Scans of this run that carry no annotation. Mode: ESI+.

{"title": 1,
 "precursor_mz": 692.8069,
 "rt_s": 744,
 "ions": [
  {"MZ": 226.948, "relInt": 100},
  {"MZ": 216.922, "relInt": 86},
  {"MZ": 362.923, "relInt": 44},
  {"MZ": 218.923, "relInt": 33},
  {"MZ": 540.883, "relInt": 32},
  {"MZ": 265.964, "relInt": 27},
  {"MZ": 354.897, "relInt": 24},
  {"MZ": 335.124, "relInt": 22},
  {"MZ": 434.906, "relInt": 22},
  {"MZ": 228.954, "relInt": 22}
]}

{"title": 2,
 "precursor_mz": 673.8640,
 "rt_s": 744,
 "ions": [
  {"MZ": 265.961, "relInt": 100},
  {"MZ": 226.952, "relInt": 93},
  {"MZ": 200.950, "relInt": 70},
  {"MZ": 336.928, "relInt": 46},
  {"MZ": 404.908, "relInt": 25},
  {"MZ": 266.977, "relInt": 25},
  {"MZ": 372.090, "relInt": 25},
  {"MZ": 309.130, "relInt": 21},
  {"MZ": 357.085, "relInt": 21},
  {"MZ": 470.994, "relInt": 20}
]}

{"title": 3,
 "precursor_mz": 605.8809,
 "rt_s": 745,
 "ions": [
  {"MZ": 200.950, "relInt": 100},
  {"MZ": 265.962, "relInt": 68},
  {"MZ": 226.951, "relInt": 51},
  {"MZ": 197.977, "relInt": 32},
  {"MZ": 158.966, "relInt": 31},
  {"MZ": 198.954, "relInt": 27},
  {"MZ": 129.988, "relInt": 20},
  {"MZ": 423.249, "relInt": 19},
  {"MZ": 243.935, "relInt": 18},
  {"MZ": 294.942, "relInt": 18}
]}

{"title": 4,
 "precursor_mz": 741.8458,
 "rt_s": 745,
 "ions": [
  {"MZ": 265.963, "relInt": 100},
  {"MZ": 226.950, "relInt": 70},
  {"MZ": 362.928, "relInt": 49},
  {"MZ": 336.930, "relInt": 36},
  {"MZ": 158.962, "relInt": 24},
  {"MZ": 401.935, "relInt": 21},
  {"MZ": 498.903, "relInt": 20},
  {"MZ": 404.914, "relInt": 20},
  {"MZ": 472.895, "relInt": 20},
  {"MZ": 333.934, "relInt": 17}
]}

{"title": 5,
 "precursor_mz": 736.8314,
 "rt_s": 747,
 "ions": [
  {"MZ": 226.952, "relInt": 100},
  {"MZ": 430.912, "relInt": 64},
  {"MZ": 362.924, "relInt": 49},
  {"MZ": 702.873, "relInt": 25},
  {"MZ": 158.966, "relInt": 21},
  {"MZ": 498.908, "relInt": 19},
  {"MZ": 363.933, "relInt": 17},
  {"MZ": 634.871, "relInt": 17},
  {"MZ": 566.885, "relInt": 15},
  {"MZ": 431.920, "relInt": 14}
]}

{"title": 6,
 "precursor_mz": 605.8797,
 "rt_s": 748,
 "ions": [
  {"MZ": 200.953, "relInt": 100},
  {"MZ": 265.963, "relInt": 58},
  {"MZ": 226.952, "relInt": 39},
  {"MZ": 603.401, "relInt": 28},
  {"MZ": 404.928, "relInt": 20},
  {"MZ": 292.999, "relInt": 18},
  {"MZ": 163.071, "relInt": 18},
  {"MZ": 242.917, "relInt": 18},
  {"MZ": 233.120, "relInt": 17},
  {"MZ": 334.943, "relInt": 17}
]}

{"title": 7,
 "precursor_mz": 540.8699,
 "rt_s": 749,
 "ions": [
  {"MZ": 200.953, "relInt": 100},
  {"MZ": 197.976, "relInt": 64},
  {"MZ": 129.986, "relInt": 57},
  {"MZ": 226.949, "relInt": 41},
  {"MZ": 158.963, "relInt": 40},
  {"MZ": 294.954, "relInt": 25},
  {"MZ": 249.154, "relInt": 24},
  {"MZ": 356.334, "relInt": 24},
  {"MZ": 378.913, "relInt": 23},
  {"MZ": 391.171, "relInt": 23}
]}

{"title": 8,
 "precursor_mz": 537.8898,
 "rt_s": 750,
 "ions": [
  {"MZ": 200.951, "relInt": 100},
  {"MZ": 129.986, "relInt": 49},
  {"MZ": 158.964, "relInt": 39},
  {"MZ": 265.968, "relInt": 34},
  {"MZ": 197.973, "relInt": 21},
  {"MZ": 228.951, "relInt": 21},
  {"MZ": 465.203, "relInt": 17},
  {"MZ": 479.258, "relInt": 17},
  {"MZ": 242.926, "relInt": 16},
  {"MZ": 217.930, "relInt": 16}
]}

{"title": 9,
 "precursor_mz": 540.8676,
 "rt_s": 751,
 "ions": [
  {"MZ": 200.952, "relInt": 100},
  {"MZ": 226.950, "relInt": 31},
  {"MZ": 265.958, "relInt": 21},
  {"MZ": 158.964, "relInt": 19},
  {"MZ": 201.970, "relInt": 15},
  {"MZ": 198.963, "relInt": 14},
  {"MZ": 129.984, "relInt": 13},
  {"MZ": 497.280, "relInt": 13},
  {"MZ": 243.942, "relInt": 13},
  {"MZ": 226.897, "relInt": 12}
]}

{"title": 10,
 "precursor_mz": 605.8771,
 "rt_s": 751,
 "ions": [
  {"MZ": 200.951, "relInt": 100},
  {"MZ": 226.952, "relInt": 67},
  {"MZ": 265.965, "relInt": 23},
  {"MZ": 197.973, "relInt": 20},
  {"MZ": 243.949, "relInt": 17},
  {"MZ": 264.089, "relInt": 17},
  {"MZ": 439.222, "relInt": 17},
  {"MZ": 128.962, "relInt": 17},
  {"MZ": 129.988, "relInt": 16},
  {"MZ": 218.916, "relInt": 16}
]}

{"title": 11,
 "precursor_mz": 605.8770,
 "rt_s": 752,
 "ions": [
  {"MZ": 265.963, "relInt": 100},
  {"MZ": 200.951, "relInt": 50},
  {"MZ": 226.951, "relInt": 20},
  {"MZ": 336.933, "relInt": 12},
  {"MZ": 129.985, "relInt": 11},
  {"MZ": 430.995, "relInt": 11},
  {"MZ": 197.977, "relInt": 11},
  {"MZ": 430.920, "relInt": 11},
  {"MZ": 90.973, "relInt": 11},
  {"MZ": 266.968, "relInt": 10}
]}

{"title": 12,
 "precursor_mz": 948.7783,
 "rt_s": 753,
 "ions": [
  {"MZ": 226.955, "relInt": 100},
  {"MZ": 676.875, "relInt": 33},
  {"MZ": 242.924, "relInt": 31},
  {"MZ": 605.906, "relInt": 26},
  {"MZ": 705.883, "relInt": 23},
  {"MZ": 472.897, "relInt": 22},
  {"MZ": 446.880, "relInt": 21},
  {"MZ": 368.072, "relInt": 20},
  {"MZ": 176.938, "relInt": 19},
  {"MZ": 608.871, "relInt": 19}
]}

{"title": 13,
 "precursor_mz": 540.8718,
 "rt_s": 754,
 "ions": [
  {"MZ": 200.952, "relInt": 100},
  {"MZ": 158.963, "relInt": 30},
  {"MZ": 129.985, "relInt": 28},
  {"MZ": 227.960, "relInt": 22},
  {"MZ": 226.953, "relInt": 17},
  {"MZ": 465.240, "relInt": 17},
  {"MZ": 135.002, "relInt": 17},
  {"MZ": 197.983, "relInt": 17},
  {"MZ": 201.015, "relInt": 16},
  {"MZ": 235.161, "relInt": 16}
]}

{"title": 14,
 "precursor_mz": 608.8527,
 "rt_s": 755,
 "ions": [
  {"MZ": 336.927, "relInt": 100},
  {"MZ": 226.956, "relInt": 56},
  {"MZ": 200.952, "relInt": 50},
  {"MZ": 404.920, "relInt": 44},
  {"MZ": 265.961, "relInt": 37},
  {"MZ": 378.906, "relInt": 26},
  {"MZ": 242.924, "relInt": 20},
  {"MZ": 333.955, "relInt": 17},
  {"MZ": 430.906, "relInt": 16},
  {"MZ": 406.962, "relInt": 16}
]}

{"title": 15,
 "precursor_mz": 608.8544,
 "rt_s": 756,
 "ions": [
  {"MZ": 336.927, "relInt": 100},
  {"MZ": 200.953, "relInt": 86},
  {"MZ": 404.919, "relInt": 52},
  {"MZ": 265.958, "relInt": 50},
  {"MZ": 226.952, "relInt": 49},
  {"MZ": 294.941, "relInt": 26},
  {"MZ": 242.924, "relInt": 26},
  {"MZ": 447.901, "relInt": 17},
  {"MZ": 172.117, "relInt": 17},
  {"MZ": 405.922, "relInt": 16}
]}

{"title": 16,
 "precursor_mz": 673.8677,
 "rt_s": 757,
 "ions": [
  {"MZ": 265.962, "relInt": 100},
  {"MZ": 226.953, "relInt": 70},
  {"MZ": 336.934, "relInt": 50},
  {"MZ": 200.953, "relInt": 49},
  {"MZ": 242.929, "relInt": 29},
  {"MZ": 404.917, "relInt": 27},
  {"MZ": 362.921, "relInt": 24},
  {"MZ": 228.954, "relInt": 22},
  {"MZ": 227.962, "relInt": 21},
  {"MZ": 401.008, "relInt": 20}
]}

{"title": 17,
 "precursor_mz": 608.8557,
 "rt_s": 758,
 "ions": [
  {"MZ": 336.928, "relInt": 100},
  {"MZ": 200.952, "relInt": 41},
  {"MZ": 226.951, "relInt": 39},
  {"MZ": 430.914, "relInt": 25},
  {"MZ": 362.929, "relInt": 22},
  {"MZ": 265.959, "relInt": 21},
  {"MZ": 404.913, "relInt": 19},
  {"MZ": 472.906, "relInt": 18},
  {"MZ": 201.952, "relInt": 16},
  {"MZ": 158.967, "relInt": 15}
]}

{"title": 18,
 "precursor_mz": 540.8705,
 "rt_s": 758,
 "ions": [
  {"MZ": 200.954, "relInt": 100},
  {"MZ": 197.979, "relInt": 41},
  {"MZ": 226.949, "relInt": 37},
  {"MZ": 158.965, "relInt": 29},
  {"MZ": 129.986, "relInt": 29},
  {"MZ": 175.962, "relInt": 20},
  {"MZ": 242.935, "relInt": 20},
  {"MZ": 145.018, "relInt": 20},
  {"MZ": 135.002, "relInt": 19},
  {"MZ": 407.089, "relInt": 18}
]}

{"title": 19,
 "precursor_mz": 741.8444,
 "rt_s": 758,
 "ions": [
  {"MZ": 226.952, "relInt": 100},
  {"MZ": 200.951, "relInt": 59},
  {"MZ": 265.961, "relInt": 35},
  {"MZ": 336.930, "relInt": 34},
  {"MZ": 362.923, "relInt": 29},
  {"MZ": 401.944, "relInt": 29},
  {"MZ": 158.964, "relInt": 29},
  {"MZ": 583.880, "relInt": 19},
  {"MZ": 146.881, "relInt": 18},
  {"MZ": 413.264, "relInt": 17}
]}

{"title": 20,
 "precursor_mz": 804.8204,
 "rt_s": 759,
 "ions": [
  {"MZ": 226.950, "relInt": 100},
  {"MZ": 498.894, "relInt": 47},
  {"MZ": 362.920, "relInt": 46},
  {"MZ": 566.887, "relInt": 41},
  {"MZ": 430.912, "relInt": 33},
  {"MZ": 158.958, "relInt": 25},
  {"MZ": 634.868, "relInt": 23},
  {"MZ": 770.840, "relInt": 23},
  {"MZ": 469.930, "relInt": 18},
  {"MZ": 771.864, "relInt": 17}
]}

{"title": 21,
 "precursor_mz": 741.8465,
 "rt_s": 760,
 "ions": [
  {"MZ": 265.961, "relInt": 100},
  {"MZ": 226.949, "relInt": 71},
  {"MZ": 362.923, "relInt": 45},
  {"MZ": 401.931, "relInt": 30},
  {"MZ": 404.913, "relInt": 30},
  {"MZ": 200.951, "relInt": 30},
  {"MZ": 336.926, "relInt": 29},
  {"MZ": 294.936, "relInt": 16},
  {"MZ": 332.912, "relInt": 16},
  {"MZ": 472.912, "relInt": 15}
]}

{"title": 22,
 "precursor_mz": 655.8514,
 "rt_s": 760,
 "ions": [
  {"MZ": 226.952, "relInt": 100},
  {"MZ": 362.930, "relInt": 34},
  {"MZ": 430.910, "relInt": 32},
  {"MZ": 537.924, "relInt": 30},
  {"MZ": 401.933, "relInt": 24},
  {"MZ": 411.117, "relInt": 24},
  {"MZ": 129.982, "relInt": 23},
  {"MZ": 265.966, "relInt": 21},
  {"MZ": 498.901, "relInt": 21},
  {"MZ": 397.230, "relInt": 21}
]}

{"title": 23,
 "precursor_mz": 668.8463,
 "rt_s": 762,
 "ions": [
  {"MZ": 226.952, "relInt": 100},
  {"MZ": 430.914, "relInt": 52},
  {"MZ": 158.965, "relInt": 42},
  {"MZ": 362.930, "relInt": 31},
  {"MZ": 634.882, "relInt": 22},
  {"MZ": 294.931, "relInt": 19},
  {"MZ": 498.895, "relInt": 19},
  {"MZ": 566.885, "relInt": 16},
  {"MZ": 597.847, "relInt": 12},
  {"MZ": 223.099, "relInt": 11}
]}

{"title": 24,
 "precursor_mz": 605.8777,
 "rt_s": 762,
 "ions": [
  {"MZ": 200.951, "relInt": 100},
  {"MZ": 265.964, "relInt": 35},
  {"MZ": 226.949, "relInt": 32},
  {"MZ": 336.936, "relInt": 26},
  {"MZ": 197.973, "relInt": 21},
  {"MZ": 129.988, "relInt": 20},
  {"MZ": 361.234, "relInt": 18},
  {"MZ": 362.954, "relInt": 18},
  {"MZ": 200.984, "relInt": 18},
  {"MZ": 236.162, "relInt": 17}
]}

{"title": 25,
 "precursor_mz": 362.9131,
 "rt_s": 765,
 "ions": [
  {"MZ": 158.965, "relInt": 100},
  {"MZ": 230.062, "relInt": 48},
  {"MZ": 90.980, "relInt": 29},
  {"MZ": 242.060, "relInt": 24},
  {"MZ": 173.073, "relInt": 21},
  {"MZ": 90.993, "relInt": 20},
  {"MZ": 92.126, "relInt": 20},
  {"MZ": 240.062, "relInt": 19},
  {"MZ": 91.981, "relInt": 16},
  {"MZ": 184.977, "relInt": 16}
]}

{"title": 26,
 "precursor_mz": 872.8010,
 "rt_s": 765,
 "ions": [
  {"MZ": 226.952, "relInt": 100},
  {"MZ": 362.926, "relInt": 43},
  {"MZ": 770.856, "relInt": 34},
  {"MZ": 430.914, "relInt": 31},
  {"MZ": 158.963, "relInt": 24},
  {"MZ": 634.884, "relInt": 16},
  {"MZ": 363.936, "relInt": 15},
  {"MZ": 646.966, "relInt": 15},
  {"MZ": 533.224, "relInt": 15},
  {"MZ": 838.844, "relInt": 15}
]}

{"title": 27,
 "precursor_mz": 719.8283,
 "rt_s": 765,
 "ions": [
  {"MZ": 226.950, "relInt": 100},
  {"MZ": 243.939, "relInt": 38},
  {"MZ": 242.930, "relInt": 31},
  {"MZ": 401.930, "relInt": 24},
  {"MZ": 430.938, "relInt": 24},
  {"MZ": 362.929, "relInt": 22},
  {"MZ": 308.987, "relInt": 22},
  {"MZ": 352.893, "relInt": 20},
  {"MZ": 379.161, "relInt": 19},
  {"MZ": 175.960, "relInt": 18}
]}

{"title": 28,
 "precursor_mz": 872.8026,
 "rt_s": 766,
 "ions": [
  {"MZ": 226.950, "relInt": 100},
  {"MZ": 498.895, "relInt": 46},
  {"MZ": 362.927, "relInt": 41},
  {"MZ": 634.883, "relInt": 36},
  {"MZ": 430.917, "relInt": 35},
  {"MZ": 158.962, "relInt": 23},
  {"MZ": 770.854, "relInt": 20},
  {"MZ": 532.898, "relInt": 16},
  {"MZ": 566.887, "relInt": 16},
  {"MZ": 227.949, "relInt": 16}
]}

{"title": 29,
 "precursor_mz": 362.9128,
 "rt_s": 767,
 "ions": [
  {"MZ": 158.963, "relInt": 100},
  {"MZ": 230.058, "relInt": 53},
  {"MZ": 232.058, "relInt": 34},
  {"MZ": 90.974, "relInt": 31},
  {"MZ": 160.975, "relInt": 24},
  {"MZ": 226.950, "relInt": 21},
  {"MZ": 232.086, "relInt": 20},
  {"MZ": 233.055, "relInt": 18},
  {"MZ": 240.027, "relInt": 18},
  {"MZ": 231.074, "relInt": 17}
]}

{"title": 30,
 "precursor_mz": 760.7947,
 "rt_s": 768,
 "ions": [
  {"MZ": 226.949, "relInt": 100},
  {"MZ": 352.893, "relInt": 39},
  {"MZ": 216.922, "relInt": 38},
  {"MZ": 200.953, "relInt": 29},
  {"MZ": 404.902, "relInt": 29},
  {"MZ": 422.880, "relInt": 27},
  {"MZ": 362.929, "relInt": 25},
  {"MZ": 265.963, "relInt": 23},
  {"MZ": 353.033, "relInt": 23},
  {"MZ": 430.914, "relInt": 21}
]}

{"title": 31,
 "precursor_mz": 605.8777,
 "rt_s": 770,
 "ions": [
  {"MZ": 200.949, "relInt": 100},
  {"MZ": 158.963, "relInt": 27},
  {"MZ": 226.948, "relInt": 26},
  {"MZ": 265.959, "relInt": 25},
  {"MZ": 430.917, "relInt": 16},
  {"MZ": 238.948, "relInt": 14},
  {"MZ": 197.978, "relInt": 13},
  {"MZ": 242.919, "relInt": 13},
  {"MZ": 130.166, "relInt": 13},
  {"MZ": 294.934, "relInt": 13}
]}

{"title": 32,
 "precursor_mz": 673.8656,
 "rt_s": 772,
 "ions": [
  {"MZ": 265.961, "relInt": 100},
  {"MZ": 200.949, "relInt": 79},
  {"MZ": 226.948, "relInt": 52},
  {"MZ": 336.927, "relInt": 45},
  {"MZ": 158.964, "relInt": 37},
  {"MZ": 242.928, "relInt": 35},
  {"MZ": 362.925, "relInt": 22},
  {"MZ": 401.936, "relInt": 19},
  {"MZ": 443.927, "relInt": 17},
  {"MZ": 159.974, "relInt": 16}
]}

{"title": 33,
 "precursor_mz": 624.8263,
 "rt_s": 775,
 "ions": [
  {"MZ": 226.953, "relInt": 100},
  {"MZ": 158.965, "relInt": 48},
  {"MZ": 200.947, "relInt": 38},
  {"MZ": 216.918, "relInt": 37},
  {"MZ": 502.873, "relInt": 28},
  {"MZ": 524.855, "relInt": 24},
  {"MZ": 167.018, "relInt": 22},
  {"MZ": 490.379, "relInt": 20},
  {"MZ": 266.968, "relInt": 19},
  {"MZ": 311.293, "relInt": 19}
]}

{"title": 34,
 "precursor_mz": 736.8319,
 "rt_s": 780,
 "ions": [
  {"MZ": 226.950, "relInt": 100},
  {"MZ": 362.925, "relInt": 54},
  {"MZ": 430.910, "relInt": 52},
  {"MZ": 566.885, "relInt": 33},
  {"MZ": 158.962, "relInt": 28},
  {"MZ": 498.894, "relInt": 27},
  {"MZ": 294.938, "relInt": 22},
  {"MZ": 702.865, "relInt": 17},
  {"MZ": 634.864, "relInt": 15},
  {"MZ": 735.191, "relInt": 15}
]}

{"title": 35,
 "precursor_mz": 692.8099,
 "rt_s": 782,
 "ions": [
  {"MZ": 226.953, "relInt": 100},
  {"MZ": 200.950, "relInt": 80},
  {"MZ": 158.965, "relInt": 58},
  {"MZ": 352.896, "relInt": 53},
  {"MZ": 216.924, "relInt": 45},
  {"MZ": 354.888, "relInt": 31},
  {"MZ": 434.883, "relInt": 30},
  {"MZ": 362.926, "relInt": 28},
  {"MZ": 502.879, "relInt": 27},
  {"MZ": 176.014, "relInt": 25}
]}

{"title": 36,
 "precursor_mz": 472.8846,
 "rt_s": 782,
 "ions": [
  {"MZ": 200.952, "relInt": 100},
  {"MZ": 158.962, "relInt": 52},
  {"MZ": 471.326, "relInt": 29},
  {"MZ": 226.954, "relInt": 29},
  {"MZ": 202.064, "relInt": 23},
  {"MZ": 251.290, "relInt": 23},
  {"MZ": 227.135, "relInt": 21},
  {"MZ": 150.128, "relInt": 21},
  {"MZ": 90.978, "relInt": 19},
  {"MZ": 387.140, "relInt": 19}
]}

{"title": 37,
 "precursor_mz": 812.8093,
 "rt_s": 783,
 "ions": [
  {"MZ": 226.950, "relInt": 100},
  {"MZ": 540.892, "relInt": 66},
  {"MZ": 472.900, "relInt": 47},
  {"MZ": 608.872, "relInt": 46},
  {"MZ": 158.966, "relInt": 35},
  {"MZ": 566.899, "relInt": 28},
  {"MZ": 294.941, "relInt": 26},
  {"MZ": 404.909, "relInt": 24},
  {"MZ": 472.947, "relInt": 21},
  {"MZ": 770.861, "relInt": 21}
]}

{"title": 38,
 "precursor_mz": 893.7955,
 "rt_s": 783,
 "ions": [
  {"MZ": 226.951, "relInt": 100},
  {"MZ": 624.865, "relInt": 43},
  {"MZ": 362.914, "relInt": 34},
  {"MZ": 692.847, "relInt": 32},
  {"MZ": 608.878, "relInt": 31},
  {"MZ": 566.868, "relInt": 31},
  {"MZ": 472.904, "relInt": 31},
  {"MZ": 702.889, "relInt": 27},
  {"MZ": 430.915, "relInt": 24},
  {"MZ": 216.920, "relInt": 19}
]}

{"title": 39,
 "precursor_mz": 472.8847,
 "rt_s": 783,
 "ions": [
  {"MZ": 200.951, "relInt": 100},
  {"MZ": 405.211, "relInt": 48},
  {"MZ": 158.960, "relInt": 44},
  {"MZ": 111.076, "relInt": 42},
  {"MZ": 203.056, "relInt": 40},
  {"MZ": 201.954, "relInt": 35},
  {"MZ": 286.143, "relInt": 35},
  {"MZ": 453.269, "relInt": 32},
  {"MZ": 130.981, "relInt": 32},
  {"MZ": 238.968, "relInt": 31}
]}

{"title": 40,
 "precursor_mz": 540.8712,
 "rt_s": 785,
 "ions": [
  {"MZ": 200.950, "relInt": 100},
  {"MZ": 226.951, "relInt": 24},
  {"MZ": 158.962, "relInt": 18},
  {"MZ": 242.921, "relInt": 14},
  {"MZ": 228.957, "relInt": 9},
  {"MZ": 202.960, "relInt": 9},
  {"MZ": 106.954, "relInt": 9},
  {"MZ": 129.982, "relInt": 8},
  {"MZ": 209.073, "relInt": 8},
  {"MZ": 404.899, "relInt": 7}
]}

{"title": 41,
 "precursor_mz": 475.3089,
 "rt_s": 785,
 "ions": [
  {"MZ": 200.953, "relInt": 100},
  {"MZ": 226.948, "relInt": 62},
  {"MZ": 132.988, "relInt": 51},
  {"MZ": 252.873, "relInt": 50},
  {"MZ": 460.343, "relInt": 48},
  {"MZ": 201.954, "relInt": 39},
  {"MZ": 158.959, "relInt": 37},
  {"MZ": 310.924, "relInt": 37},
  {"MZ": 472.415, "relInt": 36},
  {"MZ": 205.112, "relInt": 34}
]}

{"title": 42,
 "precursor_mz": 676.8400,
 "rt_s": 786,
 "ions": [
  {"MZ": 404.916, "relInt": 100},
  {"MZ": 336.930, "relInt": 74},
  {"MZ": 226.950, "relInt": 72},
  {"MZ": 472.903, "relInt": 61},
  {"MZ": 200.950, "relInt": 36},
  {"MZ": 158.964, "relInt": 28},
  {"MZ": 242.924, "relInt": 22},
  {"MZ": 430.914, "relInt": 21},
  {"MZ": 540.887, "relInt": 21},
  {"MZ": 337.936, "relInt": 18}
]}

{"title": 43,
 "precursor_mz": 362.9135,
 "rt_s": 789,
 "ions": [
  {"MZ": 158.964, "relInt": 100},
  {"MZ": 226.949, "relInt": 34},
  {"MZ": 90.977, "relInt": 17},
  {"MZ": 148.111, "relInt": 11},
  {"MZ": 159.969, "relInt": 8},
  {"MZ": 243.049, "relInt": 6},
  {"MZ": 232.063, "relInt": 6},
  {"MZ": 240.049, "relInt": 6},
  {"MZ": 305.146, "relInt": 6},
  {"MZ": 92.982, "relInt": 6}
]}

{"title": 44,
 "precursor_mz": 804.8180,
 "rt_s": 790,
 "ions": [
  {"MZ": 226.950, "relInt": 100},
  {"MZ": 430.915, "relInt": 42},
  {"MZ": 362.925, "relInt": 36},
  {"MZ": 158.960, "relInt": 29},
  {"MZ": 770.861, "relInt": 19},
  {"MZ": 566.889, "relInt": 18},
  {"MZ": 634.870, "relInt": 12},
  {"MZ": 498.892, "relInt": 11},
  {"MZ": 566.988, "relInt": 10},
  {"MZ": 363.928, "relInt": 9}
]}

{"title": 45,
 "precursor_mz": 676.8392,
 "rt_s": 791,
 "ions": [
  {"MZ": 336.925, "relInt": 100},
  {"MZ": 226.948, "relInt": 80},
  {"MZ": 472.900, "relInt": 64},
  {"MZ": 404.914, "relInt": 44},
  {"MZ": 430.908, "relInt": 34},
  {"MZ": 200.951, "relInt": 33},
  {"MZ": 158.961, "relInt": 31},
  {"MZ": 362.918, "relInt": 22},
  {"MZ": 540.885, "relInt": 21},
  {"MZ": 634.880, "relInt": 19}
]}

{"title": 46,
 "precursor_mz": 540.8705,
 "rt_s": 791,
 "ions": [
  {"MZ": 200.950, "relInt": 100},
  {"MZ": 226.950, "relInt": 36},
  {"MZ": 158.962, "relInt": 25},
  {"MZ": 242.928, "relInt": 9},
  {"MZ": 336.927, "relInt": 7},
  {"MZ": 197.977, "relInt": 6},
  {"MZ": 238.894, "relInt": 6},
  {"MZ": 228.958, "relInt": 6},
  {"MZ": 306.892, "relInt": 6},
  {"MZ": 362.923, "relInt": 6}
]}

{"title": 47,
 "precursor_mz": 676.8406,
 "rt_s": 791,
 "ions": [
  {"MZ": 404.914, "relInt": 100},
  {"MZ": 336.924, "relInt": 71},
  {"MZ": 226.947, "relInt": 45},
  {"MZ": 472.897, "relInt": 38},
  {"MZ": 540.885, "relInt": 22},
  {"MZ": 430.913, "relInt": 20},
  {"MZ": 566.888, "relInt": 19},
  {"MZ": 540.959, "relInt": 15},
  {"MZ": 514.914, "relInt": 15},
  {"MZ": 242.931, "relInt": 13}
]}

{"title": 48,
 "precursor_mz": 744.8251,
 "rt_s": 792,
 "ions": [
  {"MZ": 226.950, "relInt": 100},
  {"MZ": 472.900, "relInt": 58},
  {"MZ": 336.924, "relInt": 47},
  {"MZ": 404.915, "relInt": 45},
  {"MZ": 540.885, "relInt": 41},
  {"MZ": 200.957, "relInt": 32},
  {"MZ": 430.916, "relInt": 29},
  {"MZ": 158.965, "relInt": 27},
  {"MZ": 608.890, "relInt": 26},
  {"MZ": 294.933, "relInt": 22}
]}

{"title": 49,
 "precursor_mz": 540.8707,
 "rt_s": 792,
 "ions": [
  {"MZ": 200.949, "relInt": 100},
  {"MZ": 226.951, "relInt": 27},
  {"MZ": 158.964, "relInt": 20},
  {"MZ": 242.924, "relInt": 16},
  {"MZ": 310.933, "relInt": 11},
  {"MZ": 238.903, "relInt": 9},
  {"MZ": 239.977, "relInt": 9},
  {"MZ": 197.082, "relInt": 8},
  {"MZ": 201.953, "relInt": 7},
  {"MZ": 510.868, "relInt": 7}
]}

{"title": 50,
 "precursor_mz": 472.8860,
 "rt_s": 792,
 "ions": [
  {"MZ": 200.951, "relInt": 100},
  {"MZ": 226.950, "relInt": 78},
  {"MZ": 158.961, "relInt": 54},
  {"MZ": 174.945, "relInt": 33},
  {"MZ": 160.007, "relInt": 25},
  {"MZ": 272.858, "relInt": 19},
  {"MZ": 176.934, "relInt": 19},
  {"MZ": 471.314, "relInt": 19},
  {"MZ": 427.300, "relInt": 17},
  {"MZ": 90.978, "relInt": 17}
]}

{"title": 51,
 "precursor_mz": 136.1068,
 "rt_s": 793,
 "ions": [
  {"MZ": 121.090, "relInt": 100},
  {"MZ": 120.080, "relInt": 50},
  {"MZ": 106.066, "relInt": 28},
  {"MZ": 134.094, "relInt": 21},
  {"MZ": 122.089, "relInt": 16},
  {"MZ": 115.053, "relInt": 12},
  {"MZ": 118.067, "relInt": 12},
  {"MZ": 132.081, "relInt": 10},
  {"MZ": 103.055, "relInt": 10},
  {"MZ": 105.057, "relInt": 8}
]}

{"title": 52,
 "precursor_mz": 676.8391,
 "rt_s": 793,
 "ions": [
  {"MZ": 200.951, "relInt": 100},
  {"MZ": 336.926, "relInt": 55},
  {"MZ": 226.950, "relInt": 33},
  {"MZ": 362.926, "relInt": 29},
  {"MZ": 158.963, "relInt": 24},
  {"MZ": 174.938, "relInt": 16},
  {"MZ": 338.936, "relInt": 16},
  {"MZ": 430.926, "relInt": 16},
  {"MZ": 288.915, "relInt": 13},
  {"MZ": 242.920, "relInt": 13}
]}

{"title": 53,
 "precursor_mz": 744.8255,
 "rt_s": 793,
 "ions": [
  {"MZ": 226.952, "relInt": 100},
  {"MZ": 336.927, "relInt": 55},
  {"MZ": 540.892, "relInt": 52},
  {"MZ": 472.895, "relInt": 45},
  {"MZ": 430.913, "relInt": 35},
  {"MZ": 404.919, "relInt": 30},
  {"MZ": 362.926, "relInt": 26},
  {"MZ": 158.963, "relInt": 22},
  {"MZ": 566.891, "relInt": 20},
  {"MZ": 644.848, "relInt": 19}
]}

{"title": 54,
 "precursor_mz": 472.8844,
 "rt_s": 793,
 "ions": [
  {"MZ": 200.952, "relInt": 100},
  {"MZ": 174.949, "relInt": 71},
  {"MZ": 135.002, "relInt": 67},
  {"MZ": 158.965, "relInt": 58},
  {"MZ": 236.921, "relInt": 42},
  {"MZ": 224.913, "relInt": 41},
  {"MZ": 198.940, "relInt": 40},
  {"MZ": 159.964, "relInt": 39},
  {"MZ": 226.951, "relInt": 39},
  {"MZ": 201.944, "relInt": 36}
]}

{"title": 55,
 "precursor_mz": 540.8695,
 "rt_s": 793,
 "ions": [
  {"MZ": 200.952, "relInt": 100},
  {"MZ": 226.951, "relInt": 21},
  {"MZ": 158.964, "relInt": 16},
  {"MZ": 242.932, "relInt": 7},
  {"MZ": 204.956, "relInt": 7},
  {"MZ": 246.947, "relInt": 6},
  {"MZ": 106.952, "relInt": 6},
  {"MZ": 383.935, "relInt": 5},
  {"MZ": 140.069, "relInt": 5},
  {"MZ": 139.070, "relInt": 5}
]}

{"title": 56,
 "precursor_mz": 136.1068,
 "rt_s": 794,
 "ions": [
  {"MZ": 121.088, "relInt": 100},
  {"MZ": 120.080, "relInt": 53},
  {"MZ": 134.095, "relInt": 36},
  {"MZ": 106.063, "relInt": 23},
  {"MZ": 118.065, "relInt": 21},
  {"MZ": 122.095, "relInt": 17},
  {"MZ": 91.058, "relInt": 8},
  {"MZ": 115.050, "relInt": 8},
  {"MZ": 105.057, "relInt": 7}
]}

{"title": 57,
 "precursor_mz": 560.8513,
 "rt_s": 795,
 "ions": [
  {"MZ": 288.923, "relInt": 100},
  {"MZ": 220.936, "relInt": 53},
  {"MZ": 158.965, "relInt": 32},
  {"MZ": 221.941, "relInt": 15},
  {"MZ": 226.951, "relInt": 13},
  {"MZ": 200.954, "relInt": 11},
  {"MZ": 174.960, "relInt": 10},
  {"MZ": 218.924, "relInt": 10},
  {"MZ": 242.923, "relInt": 10},
  {"MZ": 450.064, "relInt": 10}
]}

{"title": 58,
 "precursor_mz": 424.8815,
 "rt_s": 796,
 "ions": [
  {"MZ": 220.934, "relInt": 100},
  {"MZ": 288.876, "relInt": 22},
  {"MZ": 288.927, "relInt": 18},
  {"MZ": 369.150, "relInt": 18},
  {"MZ": 90.978, "relInt": 17},
  {"MZ": 286.894, "relInt": 16},
  {"MZ": 153.958, "relInt": 16},
  {"MZ": 354.890, "relInt": 16},
  {"MZ": 299.808, "relInt": 15},
  {"MZ": 232.924, "relInt": 14}
]}

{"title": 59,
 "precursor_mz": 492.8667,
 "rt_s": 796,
 "ions": [
  {"MZ": 220.934, "relInt": 100},
  {"MZ": 288.921, "relInt": 98},
  {"MZ": 221.942, "relInt": 25},
  {"MZ": 226.954, "relInt": 18},
  {"MZ": 222.943, "relInt": 16},
  {"MZ": 364.865, "relInt": 16},
  {"MZ": 371.114, "relInt": 14},
  {"MZ": 181.074, "relInt": 13},
  {"MZ": 247.096, "relInt": 12},
  {"MZ": 318.886, "relInt": 12}
]}

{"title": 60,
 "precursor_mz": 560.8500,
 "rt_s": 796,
 "ions": [
  {"MZ": 288.920, "relInt": 100},
  {"MZ": 220.935, "relInt": 76},
  {"MZ": 262.921, "relInt": 35},
  {"MZ": 226.951, "relInt": 31},
  {"MZ": 178.957, "relInt": 20},
  {"MZ": 490.849, "relInt": 19},
  {"MZ": 236.917, "relInt": 18},
  {"MZ": 337.861, "relInt": 18},
  {"MZ": 307.165, "relInt": 17},
  {"MZ": 486.801, "relInt": 17}
]}

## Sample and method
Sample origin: Acropora yongei
Acquired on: maXis
Material: coral tissue extract
Extract: 70% methanol
Method: C18 UPLC, positive ESI, maXis Q-TOF
Project: Coral response to environmental and endogenous stimuli
Tags: coral, bleaching, growth, ontogeny
MassIVE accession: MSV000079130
